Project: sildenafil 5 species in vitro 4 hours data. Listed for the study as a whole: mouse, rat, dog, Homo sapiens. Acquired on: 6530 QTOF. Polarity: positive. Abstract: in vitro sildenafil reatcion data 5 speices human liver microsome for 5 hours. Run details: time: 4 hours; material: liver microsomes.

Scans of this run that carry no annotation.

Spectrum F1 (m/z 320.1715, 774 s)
202.914  100;
100.044  74;
198.938  51;
140.949  49;
102.994  49;
120.949  37;
144.922  29;
111.043  29;
152.910  16;
196.879  11

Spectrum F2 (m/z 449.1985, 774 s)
283.119  100;
255.126  29;
284.123  24;
311.148  22;
254.081  18;
312.158  14;
313.159  11;
299.118  11;
239.083  9;
256.111  8

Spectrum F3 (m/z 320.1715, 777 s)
202.910  100;
100.048  70;
110.105  34;
105.068  33;
125.057  31;
220.920  30;
146.091  24;
152.959  20;
105.097  17;
110.057  16

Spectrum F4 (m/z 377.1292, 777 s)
284.126  100;
283.119  29;
227.089  26;
316.063  21;
312.165  17;
202.910  17;
285.127  16;
105.070  16;
241.079  15;
269.096  15

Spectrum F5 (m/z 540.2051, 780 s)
283.117  100;
311.147  96;
312.162  56;
123.055  42;
313.161  37;
104.061  36;
418.147  33;
166.092  29;
296.118  23;
378.121  21

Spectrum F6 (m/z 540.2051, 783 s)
283.116  100;
312.162  49;
311.153  47;
284.128  37;
361.130  29;
378.124  27;
123.056  21;
285.129  19;
419.149  16;
313.158  16

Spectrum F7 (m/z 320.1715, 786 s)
100.048  100;
202.901  58;
176.917  42;
122.947  26;
184.902  20;
172.869  20;
140.952  19;
200.917  19;
223.030  14;
220.973  11

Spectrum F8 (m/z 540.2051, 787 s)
312.160  100;
283.112  88;
311.149  58;
418.155  26;
332.082  23;
254.074  17;
331.076  16;
377.119  13;
284.135  13;
212.057  12

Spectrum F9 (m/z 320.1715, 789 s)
202.906  100;
100.046  73;
184.896  35;
220.925  30;
121.103  21;
207.091  20;
140.952  19;
198.939  9;
149.014  8;
101.035  8

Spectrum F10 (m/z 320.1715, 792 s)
100.048  100;
118.087  30;
202.942  26;
126.129  26;
102.942  21;
171.065  20;
148.907  19;
125.050  18;
155.024  15;
157.988  14

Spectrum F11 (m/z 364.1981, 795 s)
100.044  100;
172.932  52;
234.095  40;
128.868  38;
136.072  29;
161.075  29;
274.839  27;
156.864  23;
266.044  19;
126.126  16

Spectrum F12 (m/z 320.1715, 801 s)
202.908  100;
100.046  91;
169.104  69;
142.008  54;
100.067  45;
144.915  40;
183.918  39;
133.097  31;
154.891  31;
172.862  30

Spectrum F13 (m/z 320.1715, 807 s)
100.050  100;
202.906  89;
244.875  43;
185.066  41;
118.088  29;
125.063  29;
144.919  28;
184.935  26;
172.933  25;
145.008  22

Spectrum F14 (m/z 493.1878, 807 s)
283.118  100;
312.157  69;
311.153  69;
393.125  36;
297.126  30;
332.087  29;
285.133  29;
365.085  28;
254.072  27;
331.088  26

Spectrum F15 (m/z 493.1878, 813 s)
283.122  100;
312.150  53;
311.153  44;
284.126  39;
254.080  39;
255.128  33;
393.135  26;
365.085  25;
285.132  21;
303.042  20

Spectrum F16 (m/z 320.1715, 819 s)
100.048  100;
202.912  46;
198.929  34;
134.965  19;
106.944  18;
102.983  14;
112.976  13;
120.048  10;
160.904  10;
122.076  10

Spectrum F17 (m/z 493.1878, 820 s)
283.119  100;
312.156  37;
284.120  32;
311.153  31;
365.096  19;
393.131  18;
226.080  17;
313.150  17;
331.086  15;
377.125  14

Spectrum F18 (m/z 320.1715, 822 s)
100.046  100;
202.915  36;
171.058  25;
317.069  20;
190.871  18;
244.874  17;
109.025  14;
174.052  12;
142.055  12;
116.927  12

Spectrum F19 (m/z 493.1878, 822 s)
283.119  100;
312.155  50;
284.127  45;
255.124  22;
311.151  17;
393.118  15;
121.078  11;
256.092  9;
254.077  9;
299.122  8

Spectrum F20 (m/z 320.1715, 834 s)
100.046  100;
202.910  93;
128.948  70;
160.965  24;
214.863  12;
184.887  10;
124.076  9;
101.051  7;
184.937  6;
224.878  6

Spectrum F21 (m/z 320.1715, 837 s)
100.046  100;
202.906  77;
198.927  61;
220.923  53;
113.010  39;
125.056  33;
101.050  27;
142.955  18;
241.841  16;
121.955  16

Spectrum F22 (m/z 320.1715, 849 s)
100.047  100;
240.858  23;
125.057  22;
142.906  21;
184.893  19;
133.028  11;
140.911  11;
213.843  8;
144.920  8;
220.915  8

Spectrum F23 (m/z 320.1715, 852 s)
202.909  100;
100.047  83;
118.091  44;
125.057  30;
244.063  25;
109.102  22;
184.893  20;
280.090  19;
101.138  16;
215.867  15

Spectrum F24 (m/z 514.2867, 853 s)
100.050  100;
117.054  68;
293.827  47;
189.047  25;
223.841  13;
497.142  10;
117.099  9;
264.171  7;
242.001  7;
148.089  7

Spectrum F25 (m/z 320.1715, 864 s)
100.048  100;
220.912  39;
133.067  30;
125.057  24;
118.916  24;
209.923  19;
121.063  18;
132.919  17;
123.992  17;
202.929  13

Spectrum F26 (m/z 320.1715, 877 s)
100.047  100;
220.923  43;
120.952  41;
127.861  25;
166.910  22;
114.925  20;
170.058  19;
287.797  19;
246.879  15;
142.069  13

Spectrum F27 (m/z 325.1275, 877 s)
202.913  100;
140.060  58;
192.931  46;
246.863  41;
118.042  33;
191.094  29;
220.914  25;
172.120  24;
145.104  19;
172.150  16

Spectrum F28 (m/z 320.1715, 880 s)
100.048  100;
202.907  88;
240.901  35;
220.925  28;
238.874  19;
200.927  16;
113.060  15;
184.899  13;
127.049  12;
174.888  12

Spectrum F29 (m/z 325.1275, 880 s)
202.910  100;
160.958  34;
204.878  33;
143.904  31;
116.990  30;
214.865  21;
176.896  21;
103.042  19;
194.082  16;
130.886  15

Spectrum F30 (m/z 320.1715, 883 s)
100.049  100;
184.898  46;
202.908  33;
173.081  29;
180.965  23;
198.895  12;
171.070  8;
103.953  8;
281.091  6;
112.981  6
